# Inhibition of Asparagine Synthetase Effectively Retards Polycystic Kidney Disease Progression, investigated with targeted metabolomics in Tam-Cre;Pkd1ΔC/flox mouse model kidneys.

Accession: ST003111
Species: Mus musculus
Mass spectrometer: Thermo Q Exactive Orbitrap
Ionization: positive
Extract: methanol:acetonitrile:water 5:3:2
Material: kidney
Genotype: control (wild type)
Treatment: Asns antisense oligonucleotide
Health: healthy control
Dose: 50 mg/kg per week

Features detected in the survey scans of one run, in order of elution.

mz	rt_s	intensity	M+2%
110.018	230	1.1e6	-
84.081	231	3.1e5	-
98.016	231	2.4e5	-
110.010	231	2.3e5	-
92.522	231	1.3e5	-
110.023	231	1.3e6	-
370.355	231	1.8e5	-
120.026	231	2.7e5	-
68.993	231	1.8e6	-
132.035	231	5.5e5	-
104.030	231	2.3e5	-
98.510	232	4.6e5	-
113.518	232	3.2e5	-
131.023	232	2.8e5	-
110.012	232	2.1e5	-
119.957	232	1.3e5	-
524.371	232	3.2e5	-
272.914	232	1.7e5	-
69.495	232	1.2e5	-
176.953	233	1.6e5	-
174.957	233	2.7e5	-
855.532	233	2.0e5	-
318.887	233	9.9e5	-
131.035	233	5.8e5	-
201.976	233	4.9e5	-
310.162	233	3.0e5	-
215.980	233	2.9e5	-
170.961	233	2.9e5	-
308.858	233	2.0e5	-
149.940	233	1.7e5	-
132.975	233	1.5e5	-
87.510	233	1.3e5	-
131.930	234	6.1e5	-
213.983	234	6.0e5	-
277.860	234	3.3e5	-
155.987	234	2.7e5	-
295.871	234	2.5e5	-
182.979	234	2.2e5	-
154.986	234	2.2e5	-
184.989	234	1.8e5	-
316.891	234	1.8e5	-
191.962	234	1.6e5	-
176.972	234	1.4e5	-
318.908	234	1.4e5	-
149.988	234	9.4e5	-
91.505	234	8.8e5	-
133.927	234	2.1e5	-
69.495	234	1.6e5	-
173.957	234	1.4e5	-
106.022	234	1.1e5	-
199.975	234	1.0e6	-
196.017	234	6.0e5	-
280.915	234	2.5e5	-
119.025	234	2.2e5	-
199.181	234	1.7e5	-
158.949	234	1.5e5	-
310.664	234	1.4e5	-
270.106	234	1.4e5	-
254.915	234	1.1e5	-
241.884	234	6.4e5	-
113.029	234	3.2e5	-
78.499	234	1.5e5	-
157.006	234	1.3e5	-
117.028	235	6.3e5	-
320.883	235	3.7e5	-
252.401	235	1.4e5	-
158.003	235	1.2e6	-
259.894	235	3.5e5	-
234.460	235	2.0e5	-
121.966	235	1.7e5	-
264.873	235	1.7e5	-
203.971	235	1.6e5	-
116.071	235	1.5e5	-
90.005	235	9.9e5	-
188.000	235	3.6e5	-
89.011	235	3.3e5	-
143.959	235	3.2e5	-
78.500	235	2.2e5	-
115.979	235	1.6e5	-
221.994	235	1.2e5	-
90.007	235	1.9e6	-
119.523	235	8.6e5	-
119.029	235	7.1e5	-
117.530	235	4.9e5	-
182.990	235	4.3e5	-
182.981	235	3.2e5	-
108.518	235	2.9e5	-
132.978	235	2.1e5	-
285.400	235	1.9e5	-
143.963	235	1.1e5	-
108.015	236	7.4e5	-
213.946	236	4.8e5	-
96.011	236	2.8e5	-
177.980	236	2.1e5	-
88.076	236	1.3e5	-
331.915	236	1.1e5	-
105.520	236	1.4e6	-
169.006	236	3.3e5	-
163.984	236	3.2e5	-
127.979	236	3.1e5	-
67.996	236	2.8e5	-
247.468	236	1.7e5	-
145.986	236	1.5e5	-
234.956	236	1.4e5	-
145.990	236	1.2e5	-
139.963	236	1.4e6	-
155.987	236	4.7e5	-
139.041	236	4.6e5	-
183.982	236	4.3e5	-
288.891	236	2.8e5	-
72.937	236	2.8e5	-
200.996	237	1.1e6	-
200.000	237	7.8e5	-
183.021	237	5.9e5	-
182.980	237	4.1e5	-
97.969	237	4.0e5	-
113.029	237	3.2e5	-
122.964	237	2.7e5	-
160.970	237	2.4e5	-
272.914	237	2.2e5	-
129.524	237	1.6e5	-
227.944	237	1.1e5	-
115.964	237	1.5e6	-
98.014	237	9.9e5	-
285.893	237	8.7e5	-
142.959	237	6.3e5	-
125.536	237	4.8e5	-
129.979	237	3.3e5	-
286.892	237	2.9e5	-
303.904	237	2.2e5	-
405.824	237	1.9e5	-
100.932	237	1.8e5	-
318.792	237	1.5e5	-
130.979	237	1.3e5	-
305.899	237	1.8e6	-
109.524	237	9.1e5	-
172.006	237	8.9e5	-
326.920	237	5.3e5	-
246.862	237	3.7e5	-
203.081	237	3.5e5	-
456.168	237	2.4e5	-
101.011	237	2.0e5	-
69.994	237	1.9e5	-
224.992	237	1.2e5	-
201.991	237	7.9e5	-
107.020	237	7.3e5	-
300.921	237	2.7e5	-
115.527	237	1.5e5	-
140.951	237	1.4e5	-
354.932	237	1.4e5	-
290.913	237	1.3e5	-
127.039	237	1.1e5	-
186.981	238	1.4e6	-
155.991	238	9.8e5	-
157.974	238	4.8e5	-
182.989	238	3.7e5	-
181.993	238	3.5e5	-
78.999	238	2.7e5	-
133.530	238	1.7e5	-
154.986	238	2.4e5	-
197.001	238	2.4e5	-
77.001	238	2.0e5	-
114.961	238	1.3e5	-
111.017	238	1.1e5	-
87.004	238	1.2e6	-
119.029	238	6.3e5	-
247.943	238	3.2e5	-
96.961	238	2.8e5	-
173.001	238	1.8e5	-
155.994	238	2.0e6	-
114.964	238	8.1e5	-
149.988	238	7.1e5	-
359.819	238	4.2e5	-
160.964	238	3.4e5	-
154.994	238	3.4e5	-
113.966	238	2.8e5	-
96.515	238	2.7e5	-
287.633	238	2.7e5	-
160.973	238	2.1e5	-
119.517	238	1.9e5	-
113.960	238	1.9e5	-
157.989	238	1.7e5	-
119.536	238	1.5e5	-
464.722	238	1.5e5	-
145.985	238	1.3e5	-
193.504	238	1.2e5	-
111.522	239	1.9e6	-
100.014	239	4.0e5	-
107.518	239	3.6e5	-
411.020	239	2.5e5	-
184.989	239	2.1e5	-
199.949	239	1.9e5	-
441.189	239	1.4e5	-
252.401	239	1.3e5	-
108.962	239	1.2e5	-
111.530	239	2.7e5	-
120.026	239	2.1e5	-
91.009	239	1.7e5	-
137.483	239	1.5e5	-
86.006	239	1.2e5	-
112.520	239	7.0e5	-
113.029	239	2.8e5	-
113.518	239	1.7e5	-
98.014	240	1.1e6	-
193.989	240	2.3e5	-
95.044	240	2.1e5	-
113.528	240	1.6e5	-
196.997	240	1.4e5	-
364.798	240	1.2e5	-
170.985	240	1.1e5	-
114.967	240	8.6e5	-
138.980	240	2.4e5	-
119.517	240	1.7e5	-
89.003	240	1.5e5	-
115.964	240	1.2e6	-
78.501	240	1.6e5	-
158.993	240	1.2e5	-
91.028	240	1.2e5	-
283.910	240	1.1e5	-
113.029	240	2.7e5	-
109.516	240	1.8e5	-
140.981	240	1.6e5	-
143.040	240	1.4e5	-
102.128	240	1.3e5	-
110.034	240	1.2e5	-
105.520	241	9.7e5	-
119.029	241	5.3e5	-
155.987	241	1.8e5	-
199.029	241	2.3e5	-
779.612	241	1.8e5	-
113.517	241	1.7e5	-
101.012	241	1.7e5	-
110.026	241	1.5e5	-
115.527	241	1.2e5	-
172.991	241	1.6e5	-
83.536	241	1.5e5	-
149.988	241	6.7e5	-
143.959	241	2.3e5	-
154.994	241	1.7e5	-
120.026	241	1.5e5	-
111.522	242	1.2e6	-
98.015	242	6.7e5	-
138.480	242	6.5e5	-
224.992	242	1.2e5	-
137.964	242	1.1e5	-
144.982	242	1.9e6	-
147.971	242	3.8e5	-
117.028	242	3.0e5	-
235.960	242	1.2e5	-
70.013	243	1.5e5	-
199.975	243	1.6e5	-
404.816	243	1.3e5	-
182.981	243	1.2e5	-
69.994	243	1.1e5	-
110.018	243	7.7e5	-
98.510	243	6.7e5	-
270.106	243	1.2e5	-
105.520	244	6.9e5	-
131.035	244	2.0e5	-
182.980	244	1.9e5	-
90.507	244	1.3e6	-
80.050	244	7.3e5	-
156.976	244	1.7e5	-
99.515	244	1.5e5	-
227.983	244	2.5e5	-
120.526	244	1.2e5	-
144.982	244	1.6e6	-
110.023	244	5.9e5	-
98.014	244	5.1e5	-
186.956	245	1.4e6	-
107.020	245	3.9e5	-
168.484	245	1.8e5	-
108.518	245	1.5e5	-
120.026	245	1.2e5	-
154.986	245	1.1e5	-
144.982	245	1.4e6	-
131.035	245	1.3e5	-
277.860	245	1.1e5	-
184.986	246	1.3e6	-
176.972	246	8.8e5	-
110.018	246	4.5e5	-
299.913	246	2.7e5	-
113.029	246	1.7e5	-
200.991	246	1.2e5	-
304.892	247	4.3e5	-
182.990	247	1.4e5	-
171.993	247	1.2e6	-
276.897	247	3.9e5	-
98.014	247	3.4e5	-
113.967	247	1.3e5	-
154.995	247	1.3e5	-
186.956	247	1.7e6	-
167.999	248	8.1e5	-
98.016	248	1.9e5	-
217.998	248	1.3e5	-
197.992	248	1.3e5	-
100.014	248	2.2e5	-
199.988	248	1.7e6	-
116.524	248	4.8e5	-
98.016	249	2.2e5	-
115.964	249	7.1e5	-
81.521	249	5.5e5	-
176.972	249	9.8e5	-
130.966	249	6.0e5	-
114.972	249	2.4e5	-
113.029	249	1.8e5	-
110.519	250	5.6e5	-
89.011	250	1.1e5	-
171.993	250	1.3e6	-
77.999	250	1.3e6	-
112.528	250	1.2e6	-
199.988	250	1.6e6	-
107.020	250	2.1e5	-
118.528	252	1.5e6	-
171.993	252	1.2e6	-
100.510	252	1.1e6	-
100.014	252	2.0e5	-
77.999	252	1.2e6	-
68.993	252	7.6e5	-
118.528	253	1.5e6	-
184.986	253	1.0e6	-
98.014	253	2.0e5	-
181.996	253	1.2e5	-
162.998	254	1.5e5	-
171.993	254	1.1e6	-
111.969	254	4.7e5	-
97.515	255	2.0e6	-
118.528	255	1.3e6	-
90.526	255	1.2e6	-
176.972	255	9.4e5	-
90.507	255	7.2e5	-
98.016	255	1.2e5	-
118.528	256	1.2e6	-
77.999	256	7.8e5	-
158.003	256	6.8e5	-
156.991	256	4.4e5	-
68.993	257	5.9e5	-
171.993	257	1.0e6	-
68.993	258	5.3e5	-
156.991	259	3.1e5	-
107.020	259	1.9e5	-
112.018	259	1.5e6	-
90.526	259	1.2e6	-
97.515	259	1.5e6	3
176.972	259	8.6e5	-
118.528	260	9.4e5	-
172.956	260	5.0e5	-
118.086	261	4.1e5	-
156.991	261	2.6e5	-
77.999	261	6.3e5	-
234.947	261	1.8e5	-
68.993	262	4.5e5	-
115.964	262	3.9e5	-
109.023	263	6.9e5	-
119.086	263	4.5e5	-
100.511	264	7.3e5	-
156.991	265	2.4e5	-
90.526	265	1.2e6	-
118.528	267	7.0e5	-
99.513	270	1.9e6	-
99.513	271	1.9e6	-
111.020	273	1.7e6	-
171.993	273	7.0e5	-
99.512	278	2.0e6	-
99.512	285	2.0e6	-
176.972	286	8.3e5	-
110.020	292	1.8e6	-
99.513	294	1.9e6	-
